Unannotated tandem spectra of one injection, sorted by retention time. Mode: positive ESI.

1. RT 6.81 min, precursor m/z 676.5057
# Product m/z|height
101.0912|79
115.1071|298
116.1008|31
117.0879|548
157.1203|37
173.1511|317
174.1521|84
175.1322|216
176.1335|39
203.1637|33
231.1974|67
233.1729|178
291.2125|85
307.2498|40
337.1047|447
338.1078|90
349.2533|41
365.1363|999
366.1374|78
485.3820|36
673.4997|36
676.4957|31

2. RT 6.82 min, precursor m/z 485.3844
# Product m/z|height
81.0661|36
115.0677|28
123.0354|28
123.1133|24
135.1162|22
145.0116|33
163.0572|29
163.0801|68
229.1884|27
246.0013|27
335.2011|32
385.1775|23
425.2598|25
432.3306|33
440.8282|43
452.3285|37
453.3675|30
454.0185|25
482.2430|26
482.2918|33
483.3875|48
485.3810|999

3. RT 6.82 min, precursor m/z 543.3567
# Product m/z|height
85.0974|51
89.0546|175
133.0807|205
151.0950|41
177.1129|126
197.1935|39
213.1590|39
221.1336|42
239.1522|143
260.0138|42
303.1838|41
313.3085|66
315.1221|41
357.3335|57
407.3441|48
411.3186|48
420.3400|56
425.4282|39
454.2773|59
463.3991|999
464.3965|332
516.3327|41

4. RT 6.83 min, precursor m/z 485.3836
# Product m/z|height
105.0295|30
111.0683|45
125.0871|21
133.0850|24
137.1274|31
142.1178|25
149.1250|21
173.0792|61
195.0047|25
199.1312|21
223.1709|21
229.0069|45
230.9070|21
257.1222|22
326.2152|22
367.3596|21
437.2447|23
442.3129|21
449.0264|24
483.1101|28
483.2540|28
485.3807|999

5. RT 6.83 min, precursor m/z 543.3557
# Product m/z|height
89.0541|121
97.0927|46
133.0823|226
134.0848|43
153.0631|39
170.2025|39
173.1515|42
177.1132|164
187.0308|52
207.1702|39
239.1506|101
313.3137|161
316.2406|39
337.1056|47
463.4048|999
464.4025|140
465.4057|71
466.4067|39
489.5027|40
495.2162|39
539.8752|40
540.1849|46

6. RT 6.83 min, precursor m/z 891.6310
# Product m/z|height
99.0761|425
101.0932|496
115.0709|299
117.0881|301
157.1186|343
175.1316|515
186.1218|526
215.1494|350
233.1728|566
244.1651|540
301.2000|294
389.2711|440
445.2850|519
447.2935|470
505.3395|355
561.3570|369
563.3814|336
795.5425|395
887.5977|891
888.1036|999
888.6004|813
889.1071|388

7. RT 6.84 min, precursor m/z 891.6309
# Product m/z|height
101.0917|443
115.0713|345
117.0879|684
157.1180|446
175.1321|424
186.1226|549
233.1737|603
243.1588|380
272.1793|370
273.1869|578
301.2008|463
302.2102|771
331.2246|392
355.0698|450
360.2493|421
371.1004|456
389.2540|372
445.2751|350
563.3848|421
887.5991|668
888.0998|999
888.5994|634

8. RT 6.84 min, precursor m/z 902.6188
# Product m/z|height
117.0859|24
175.1303|18
186.1184|37
222.1351|25
244.1674|22
252.1570|19
302.2077|19
445.2692|32
447.3142|26
503.3189|20
563.3769|36
619.4052|20
679.4549|31
737.5078|33
853.5555|21
899.1474|22
899.5757|28
899.6414|71
900.1427|45
900.5760|39
900.6464|112
902.6215|999

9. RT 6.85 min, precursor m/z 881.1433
# Product m/z|height
87.0383|364
101.0877|207
108.0800|368
115.0722|507
117.0872|923
137.1058|159
146.1109|133
157.1166|218
159.1345|124
166.1257|553
175.1322|999
176.1342|130
195.1490|215
204.1529|257
217.1045|157
233.1743|672
234.1777|139
262.1936|418
291.2130|301
320.2372|194
407.3079|131
599.4405|252

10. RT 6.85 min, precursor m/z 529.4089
# Product m/z|height
108.0771|52
123.0179|63
125.1269|60
133.0795|40
164.0750|56
175.1028|46
195.0988|50
223.0673|69
277.1828|54
293.0988|46
331.0080|44
359.7695|54
374.1882|50
396.0131|58
405.2758|46
423.9904|46
440.1036|61
458.3129|56
465.9914|42
481.2098|42
526.4323|129
529.4122|999

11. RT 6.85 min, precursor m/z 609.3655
# Product m/z|height
193.7726|31
529.4091|999
530.4091|256
561.3563|31

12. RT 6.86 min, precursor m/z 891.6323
# Product m/z|height
101.0908|231
117.0870|562
157.1206|263
175.1314|231
185.1141|348
186.1219|574
215.1397|328
233.1742|237
244.1638|615
273.1868|698
302.2067|225
331.2256|211
371.0995|217
505.3383|273
679.4612|238
735.4847|250
737.5024|301
795.5466|246
887.6034|808
888.1018|999
888.6040|705
889.1133|237

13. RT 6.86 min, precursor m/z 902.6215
# Product m/z|height
244.1720|17
273.1884|14
329.1971|18
360.2545|16
447.2962|21
505.3340|22
563.3722|17
621.4201|24
679.4702|13
680.4573|16
737.5085|17
795.5510|21
853.5884|19
899.1236|30
899.5830|30
899.6321|26
899.6697|26
900.1401|61
900.5934|24
900.6507|54
901.1119|28
902.6223|999

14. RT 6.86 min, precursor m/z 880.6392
# Product m/z|height
87.0368|183
101.0934|358
108.0792|430
115.0705|691
117.0864|703
137.1055|426
157.1215|312
166.1264|315
175.1290|999
195.1462|191
200.1207|172
203.1280|178
204.1527|647
224.1667|260
233.1748|712
262.1959|455
271.1976|151
291.2178|424
309.2273|202
320.2348|167
407.2998|164
483.3549|185

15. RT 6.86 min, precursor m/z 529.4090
# Product m/z|height
102.0589|33
115.9647|27
117.0883|26
117.9575|31
217.1403|28
227.2016|26
235.2073|26
243.0332|23
251.0413|34
263.2561|25
296.1076|32
319.1280|25
325.3146|23
327.2915|27
337.1059|24
368.3469|27
469.9928|25
496.5459|34
510.4305|25
526.4357|37
527.2486|24
529.4056|999

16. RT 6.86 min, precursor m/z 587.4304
# Product m/z|height
89.0544|410
99.0762|282
101.0912|146
108.0828|252
115.0731|228
115.9601|124
117.0854|611
133.0849|116
137.1056|287
157.1201|111
166.1236|326
175.1300|386
177.1101|185
195.1436|215
233.1741|349
283.1754|262
283.2613|114
313.3188|129
507.4264|999
508.4247|475
558.0142|376
567.5103|168

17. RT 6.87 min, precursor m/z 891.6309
# Product m/z|height
99.0755|249
101.0920|274
115.0708|306
117.0884|454
157.1177|290
175.1296|391
185.1154|304
186.1237|263
215.1424|272
233.1768|250
244.1647|568
272.1802|304
273.1864|603
302.2086|463
331.2305|318
505.3398|254
621.4223|294
737.5024|253
887.5983|659
888.1022|999
888.5988|416
889.0977|281

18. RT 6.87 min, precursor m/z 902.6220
# Product m/z|height
117.0859|10
186.1232|11
233.1725|13
244.1645|14
389.2522|12
505.3363|17
506.3331|11
563.3753|16
564.3666|12
621.4160|15
679.4518|14
735.4785|10
737.4993|21
738.5005|13
795.5510|15
853.5945|11
892.1306|11
899.1335|15
899.6340|39
900.1483|74
900.6473|85
902.6223|999

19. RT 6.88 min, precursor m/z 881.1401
# Product m/z|height
87.0402|221
99.0739|183
101.0936|175
108.0815|272
115.0720|470
117.0884|612
137.1046|452
157.1200|359
159.1379|150
166.1258|282
173.1165|164
175.1302|999
195.1465|165
204.1541|415
233.1741|880
253.1892|152
262.1929|285
291.2152|528
320.2390|249
349.2581|317
483.3530|159
541.3912|196

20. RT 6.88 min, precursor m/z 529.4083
# Product m/z|height
125.1294|44
133.9810|34
143.0333|44
153.0056|48
155.0332|32
217.1978|32
239.2359|45
249.1422|45
307.6765|33
315.0596|36
332.9748|37
363.7942|37
365.1265|37
369.1846|48
371.0350|37
388.1296|49
395.8493|45
428.2647|41
476.0221|33
483.0746|33
491.3480|37
529.4064|999

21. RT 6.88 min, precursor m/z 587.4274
# Product m/z|height
83.0796|59
87.0377|105
89.0568|73
99.0757|293
108.0816|575
115.0733|114
117.0876|999
133.0842|220
137.1038|230
157.1207|66
166.1239|124
175.1292|324
177.1119|82
195.1515|120
233.1719|157
283.1751|136
291.2242|61
425.3184|63
507.4304|407
508.4227|100
509.4337|83
558.0228|67

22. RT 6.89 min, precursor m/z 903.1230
# Product m/z|height
117.0877|20
175.1295|11
186.1229|10
244.1647|19
302.2095|14
389.2522|13
505.3235|11
563.3735|16
621.4294|11
737.5059|17
795.5483|11
853.5772|10
899.1373|11
899.6360|32
900.1437|112
900.6438|116
901.1442|69
901.6157|302
903.1235|999

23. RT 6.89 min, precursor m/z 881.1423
# Product m/z|height
87.0395|219
99.0771|321
101.0921|311
108.0818|456
115.0708|474
117.0870|806
137.1037|454
157.1209|333
166.1246|326
175.1317|999
195.1488|220
204.1522|337
233.1751|952
253.1903|142
262.1945|540
291.2147|616
320.2377|280
349.2557|238
425.3135|240
465.3448|163
483.3537|217
541.3997|200

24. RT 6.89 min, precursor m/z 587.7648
# Product m/z|height
81.0650|151
87.0377|436
99.0730|247
101.0917|164
108.0819|872
115.0712|274
117.0873|999
118.0895|119
133.0812|247
157.1199|300
166.1243|489
175.1296|874
204.1527|272
233.1731|312
262.1961|117
283.1768|291
284.1773|153
291.2166|170
507.4290|584
508.4313|276
558.0150|123
586.0425|459

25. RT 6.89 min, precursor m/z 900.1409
# Product m/z|height
99.0743|170
117.0865|195
157.1198|184
175.1324|236
186.1270|120
244.1645|190
357.7708|104
360.2632|104
389.7743|135
505.3339|281
563.3804|172
621.4114|139
677.4398|109
679.4653|162
737.5001|129
795.5460|254
853.5839|137
891.6418|122
897.0918|192
897.6669|127
898.1659|149
900.1501|999

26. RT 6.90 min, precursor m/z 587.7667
# Product m/z|height
99.0759|240
108.0820|821
115.0707|149
117.0866|999
118.0918|143
133.0822|247
137.1032|472
157.1201|79
166.1253|135
175.1301|643
176.1388|103
204.1493|96
233.1735|390
262.1978|104
283.1723|115
291.2177|93
367.2687|77
425.3145|75
507.4260|380
508.4285|272
558.0182|170
586.0449|160

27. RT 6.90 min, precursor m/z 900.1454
# Product m/z|height
115.0721|136
117.0884|116
175.1337|203
186.1241|157
206.1397|103
215.1428|209
233.1763|216
244.1641|171
273.1853|195
273.2074|124
389.2511|183
447.2912|188
505.3354|152
563.3767|264
621.4180|253
679.4637|169
680.4622|154
737.5009|104
795.5427|213
853.5852|128
891.6370|107
900.1456|999

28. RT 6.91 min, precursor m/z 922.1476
# Product m/z|height
99.0753|279
117.0885|494
175.1319|578
186.1227|304
215.1450|712
244.1643|675
264.1822|318
273.1851|999
302.2101|357
302.7137|402
331.2283|734
360.2537|776
360.7492|307
389.2547|488
447.3184|377
505.3298|402
563.3814|547
621.4124|299
679.4652|447
737.4917|285
795.5385|393
891.6263|335

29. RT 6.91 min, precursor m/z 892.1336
# Product m/z|height
99.0759|323
101.0919|323
117.0867|700
157.1187|398
175.1310|607
186.1224|613
215.1450|761
233.1743|404
244.1661|863
273.1880|999
302.2074|754
331.2285|476
389.2616|398
447.2955|476
505.3367|550
563.3802|420
621.4181|430
679.4595|491
737.5018|467
795.5452|395
888.1008|591
888.6003|467

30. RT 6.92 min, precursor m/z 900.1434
# Product m/z|height
99.0740|104
117.0851|215
157.1016|145
186.1237|190
215.1411|100
244.1617|174
302.2081|100
331.2241|101
389.2455|126
505.3374|227
563.3816|112
621.4178|176
622.4281|99
679.4628|140
680.4643|103
737.5084|115
738.5020|126
795.5353|91
796.5365|133
853.5861|122
854.5950|106
900.1496|999

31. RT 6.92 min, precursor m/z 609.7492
# Product m/z|height
117.0868|77
155.0755|44
166.1281|40
174.0777|40
175.0667|44
175.1313|128
194.1056|55
214.1267|48
232.1086|54
262.1332|87
290.1560|43
328.1827|87
329.1851|41
387.2224|55
495.3500|46
529.3592|44
529.4083|704
530.4104|221
531.4191|82
563.3751|61
607.5679|53
609.7479|999

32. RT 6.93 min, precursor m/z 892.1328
# Product m/z|height
99.0753|400
101.0917|385
117.0878|781
157.1202|429
175.1311|646
186.1222|926
215.1437|999
233.1735|519
244.1653|977
273.1856|984
302.2083|771
331.2266|583
389.2536|456
447.2974|430
505.3402|371
563.3799|442
621.4171|539
679.4590|429
737.5008|498
795.5449|488
853.5826|392
888.1019|463

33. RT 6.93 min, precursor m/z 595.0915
# Product m/z|height
81.0261|204
87.0382|164
99.0767|269
108.0817|999
115.0723|134
117.0879|586
137.1021|606
157.1022|181
166.1252|582
175.1303|314
186.1251|261
195.1492|302
195.8019|179
215.1427|132
233.1736|339
307.2679|183
389.2482|162
425.3048|132
447.2939|185
505.3277|189
506.3375|134
561.3600|169

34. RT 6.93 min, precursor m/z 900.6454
# Product m/z|height
101.0908|118
117.0860|192
175.1311|216
186.1233|439
244.1628|145
273.1873|238
389.2555|213
447.2903|314
505.3293|324
563.3809|168
621.4210|510
622.4218|150
679.4595|282
680.4656|185
737.4975|389
738.5024|122
795.5472|331
853.5813|175
854.5912|180
891.6347|192
899.1414|148
900.6472|999

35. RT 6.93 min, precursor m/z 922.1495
# Product m/z|height
99.0760|423
101.0902|449
115.0722|407
157.1019|462
175.1292|566
186.1225|577
215.1444|775
233.1724|550
273.1854|999
302.2100|550
302.7101|378
331.2244|399
389.2503|459
447.3048|589
505.3396|623
563.3748|670
621.4202|686
679.4573|728
737.4999|970
853.5851|457
892.1365|370
911.6270|363

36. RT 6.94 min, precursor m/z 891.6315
# Product m/z|height
99.0760|350
101.0911|371
117.0877|737
157.1197|465
175.1318|617
186.1220|609
215.1439|635
233.1733|445
244.1650|999
273.1873|872
302.2076|612
302.7093|310
331.2253|487
389.2544|367
447.2953|421
505.3379|425
563.3803|477
621.4224|445
679.4626|467
737.5001|462
795.5441|428
888.0986|433

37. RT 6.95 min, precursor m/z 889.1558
# Product m/z|height
101.0921|560
117.0864|466
157.1166|407
175.1320|644
186.1228|999
215.1444|665
233.1743|696
244.1647|884
273.1871|981
302.2067|725
331.2277|518
360.2480|390
389.2557|381
447.2913|650
505.3389|460
563.3787|600
621.4165|663
679.4634|723
737.5013|636
795.5445|477
853.5864|348
887.6033|532

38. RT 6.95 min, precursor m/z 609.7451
# Product m/z|height
115.0721|59
117.0877|158
174.0697|77
175.1282|127
186.1226|94
193.7704|72
194.7742|58
203.0934|72
204.0877|75
213.7845|62
232.1133|68
233.1343|65
247.0460|59
261.1341|286
262.1325|172
289.0934|68
307.1089|63
328.1783|118
365.1405|95
529.4082|363
530.4078|185
609.7456|999

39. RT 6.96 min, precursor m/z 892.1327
# Product m/z|height
99.0755|394
101.0916|360
117.0870|647
175.1315|626
186.1230|752
215.1438|686
233.1737|363
244.1653|943
273.1867|999
302.2085|776
302.7117|331
331.2278|541
360.2493|295
389.2605|353
447.2933|443
505.3374|376
563.3773|470
621.4204|370
679.4623|463
737.5037|432
795.5473|362
853.5889|292

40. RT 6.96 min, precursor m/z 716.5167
# Product m/z|height
81.0252|134
115.1088|132
117.0903|79
173.1513|100
174.1550|50
181.0470|50
185.1307|159
189.1444|43
214.1550|160
231.1933|59
233.1754|100
243.1771|44
265.1645|52
301.2183|75
330.7432|55
485.3414|48
617.4734|57
639.5126|78
713.5526|999
713.6422|48
714.5560|444
714.9959|45

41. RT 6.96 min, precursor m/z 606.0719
# Product m/z|height
115.0710|275
117.0891|443
155.0764|471
174.0687|216
175.0896|309
175.1312|373
193.7717|758
213.1179|286
227.2012|999
232.1115|267
247.8293|359
261.1365|236
262.2031|227
271.8303|264
290.1566|455
329.1832|314
357.1991|298
358.2016|250
379.2414|264
389.2566|292
467.3030|225
529.4072|469

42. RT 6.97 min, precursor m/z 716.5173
# Product m/z|height
81.0252|140
101.0921|78
115.1086|141
117.0877|131
173.1519|417
174.1523|77
175.1296|207
185.1305|189
214.1551|432
215.1582|63
231.1947|285
233.1752|153
243.1771|272
244.1797|85
269.7218|55
272.1977|208
301.2165|61
617.4548|53
639.5059|207
640.5150|72
713.5552|999
714.5566|435

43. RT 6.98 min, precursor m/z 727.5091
# Product m/z|height
82.0308|29
183.0598|29
214.1593|64
231.2005|72
265.1825|29
365.1484|31
552.3364|29
561.3803|49
563.8677|31
607.3870|39
651.3975|30
662.3768|29
665.4600|50
685.4402|62
686.4232|42
724.4886|41
725.0290|135
725.4805|29
725.5437|82
725.5939|58
725.6919|29
727.5071|999

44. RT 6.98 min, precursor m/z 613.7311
# Product m/z|height
117.0850|138
157.1190|113
174.0708|204
175.1334|144
203.0951|121
215.1556|115
217.1020|131
232.1137|271
261.1344|234
290.1566|125
291.1546|204
319.1778|146
389.2507|125
447.2959|111
505.3319|184
563.3692|167
610.0812|903
610.4153|776
610.7561|140
611.0812|129
611.4698|136
613.7298|999

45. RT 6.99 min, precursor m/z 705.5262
# Product m/z|height
99.0771|88
101.1046|90
115.0744|126
115.1089|240
116.1113|73
117.0856|587
133.0845|92
173.1523|448
174.1508|173
175.1303|722
227.1993|369
231.2155|96
233.1727|408
234.1772|181
246.9711|73
291.2134|265
324.0902|71
349.2445|80
365.1359|999
366.1458|194
411.3654|84
703.4777|71

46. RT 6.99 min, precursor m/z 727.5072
# Product m/z|height
115.1019|19
173.1496|42
176.0757|18
185.1344|27
214.1531|32
324.3196|20
337.1041|27
390.3186|19
413.7880|20
438.8007|22
454.1160|19
578.3773|27
653.0839|20
664.4573|28
708.6120|25
717.0214|19
723.4714|20
724.4847|21
725.0214|53
725.5301|114
725.5912|28
727.5054|999

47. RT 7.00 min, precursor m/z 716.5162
# Product m/z|height
81.0252|65
115.1065|324
117.0869|144
173.1530|349
174.1571|153
175.1269|71
185.1315|333
214.1546|561
215.1528|99
231.1982|104
232.2088|99
233.1752|116
243.1756|384
272.1960|179
289.2325|77
301.2193|80
371.2538|84
429.2867|117
543.3833|111
639.5073|100
713.5506|999
714.5544|480

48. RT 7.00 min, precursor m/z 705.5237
# Product m/z|height
101.0956|75
115.0702|66
115.1083|178
117.0865|393
118.0916|67
137.1031|66
173.1531|386
174.1519|142
175.1282|304
227.2023|132
233.1739|316
234.1774|73
321.1125|56
323.1109|52
365.1367|999
366.1390|224
367.2682|66
390.0889|60
419.2457|73
687.4817|86
703.4459|57
703.5119|90

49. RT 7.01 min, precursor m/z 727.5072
# Product m/z|height
139.0719|14
173.1499|37
243.1761|15
271.7246|16
272.2003|13
273.2282|13
429.2884|15
552.3364|20
664.4501|23
665.4581|22
677.0446|13
678.2729|15
685.4443|29
723.4711|23
724.4122|14
724.5193|14
724.5827|14
725.0296|88
725.4802|23
725.5334|69
725.5839|29
727.5076|999

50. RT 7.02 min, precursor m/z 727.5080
# Product m/z|height
81.0234|20
115.0679|20
115.1072|31
117.0853|40
173.1576|34
214.1507|66
243.1760|58
283.1400|21
290.2137|28
330.2382|21
357.2610|28
360.2665|27
651.3934|27
664.4609|35
665.4646|48
685.4429|23
722.7883|21
725.0275|139
725.4742|41
725.5256|105
725.6078|26
727.5084|999

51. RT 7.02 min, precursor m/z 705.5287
# Product m/z|height
99.0752|62
101.0898|66
115.1091|369
117.0867|390
173.1522|311
174.1438|81
175.1306|310
191.1767|77
227.1993|121
231.1961|55
233.1836|74
251.1859|48
291.2216|107
316.2965|48
349.2692|52
365.1352|999
365.1781|96
366.1255|134
392.9230|45
464.4619|51
581.4214|58
687.4750|47

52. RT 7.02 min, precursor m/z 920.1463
# Product m/z|height
101.0916|480
117.0868|528
157.1001|386
186.1228|893
233.1743|592
244.1672|441
273.1875|435
302.2133|598
331.2282|685
389.2465|389
389.2708|356
447.2942|459
563.3788|426
679.4647|359
737.5051|408
795.5525|356
853.5878|453
916.1241|456
916.6243|999
917.1179|676
917.6238|619
918.1306|724

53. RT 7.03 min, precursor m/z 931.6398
# Product m/z|height
99.0756|35
115.0721|41
117.0860|39
175.1327|40
233.1723|47
244.1627|67
561.3588|33
563.3702|36
609.2902|34
737.4732|43
793.5227|38
795.5409|107
851.5659|39
852.6901|35
903.1195|52
928.6644|65
929.1683|156
929.5961|121
929.6508|83
929.9464|41
930.1047|40
931.6434|999

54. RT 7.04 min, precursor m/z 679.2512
# Product m/z|height
337.1045|489
338.1126|64
365.1360|999
366.1404|273
367.1373|31
677.5238|36

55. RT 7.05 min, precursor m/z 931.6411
# Product m/z|height
115.0773|27
117.0881|29
186.1242|46
215.1647|33
233.1734|26
272.1805|25
273.1894|30
351.7424|33
488.3634|25
505.3315|33
621.4052|36
679.4711|25
795.5547|25
796.5440|28
853.5728|29
919.5917|27
928.1458|36
928.4576|24
928.6478|44
929.1570|102
929.6563|145
931.6414|999

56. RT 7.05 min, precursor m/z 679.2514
# Product m/z|height
337.1041|537
338.1150|115
365.1371|999
366.1402|336

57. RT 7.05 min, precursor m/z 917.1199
# Product m/z|height
99.0761|286
101.0924|188
115.0707|196
157.1217|356
175.1324|292
186.1196|286
215.1439|401
233.1760|418
243.1598|317
244.1642|267
301.2032|165
302.2036|279
387.2315|170
448.2944|182
503.3149|271
563.3741|203
621.4164|184
677.4449|213
679.4601|221
737.4990|221
914.6351|170
917.1218|999

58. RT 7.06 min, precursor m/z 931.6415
# Product m/z|height
115.0727|20
117.0874|20
175.1289|26
186.1227|49
309.2929|12
310.1871|13
360.2495|21
389.2512|23
411.3650|17
563.3703|20
581.3741|13
621.4079|27
796.5441|15
837.6017|13
895.6414|12
921.1423|18
921.6532|15
928.1575|53
928.6618|74
929.1631|82
929.6612|157
931.6430|999

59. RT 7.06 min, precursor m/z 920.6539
# Product m/z|height
99.0772|162
101.0908|158
117.0867|322
159.1374|213
175.1312|329
186.1212|177
233.1721|263
243.1576|225
244.1670|252
273.1844|244
302.2101|266
331.2295|197
387.2393|175
389.2483|136
447.2971|158
679.4549|137
735.4863|184
911.6253|143
916.6235|750
917.1225|999
917.6204|552
918.1232|228

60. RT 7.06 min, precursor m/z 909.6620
# Product m/z|height
81.0643|185
87.0397|185
99.0756|337
101.0884|315
108.0821|415
115.0746|315
117.0878|777
118.0908|257
137.1053|235
157.1186|322
166.1238|227
173.1192|247
175.1316|999
195.1482|190
233.1743|579
258.1638|167
273.1872|155
291.2148|412
320.2372|175
320.7328|177
349.7615|200
599.4391|210

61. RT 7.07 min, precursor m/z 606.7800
# Product m/z|height
87.0388|318
108.0820|414
117.0871|999
137.1039|449
157.1066|99
166.1265|148
174.0619|94
175.1320|460
193.7705|105
227.1991|304
228.2030|196
274.0951|99
291.2185|190
309.2260|108
337.1064|105
365.1305|204
366.1398|105
386.2275|119
426.3235|116
497.3331|102
529.4056|136
536.8969|99

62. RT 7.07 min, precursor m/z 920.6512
# Product m/z|height
99.0766|231
117.0875|353
157.1181|198
175.1298|289
185.1134|214
186.1246|239
215.1437|342
244.1667|468
273.1879|459
302.2069|355
360.2453|204
447.2930|340
505.3364|224
621.4279|202
679.4564|238
737.5035|252
795.5465|232
853.5895|191
916.6218|622
917.1235|999
917.6234|600
918.1256|235

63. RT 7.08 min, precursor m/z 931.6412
# Product m/z|height
101.0904|20
117.0874|21
157.1218|24
175.1355|30
215.1417|33
233.1723|27
273.1810|19
302.2054|28
447.2859|18
505.3333|20
563.3796|22
621.4260|24
737.4974|23
795.5651|21
853.5935|34
927.6741|32
928.1647|38
928.6558|45
929.1639|74
929.6061|40
929.6742|151
931.6434|999

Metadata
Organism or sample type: Homo sapiens
Instrument: maXis
Run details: clinical group: healthy; material: skin
Project: DrugMetabolism
Keywords: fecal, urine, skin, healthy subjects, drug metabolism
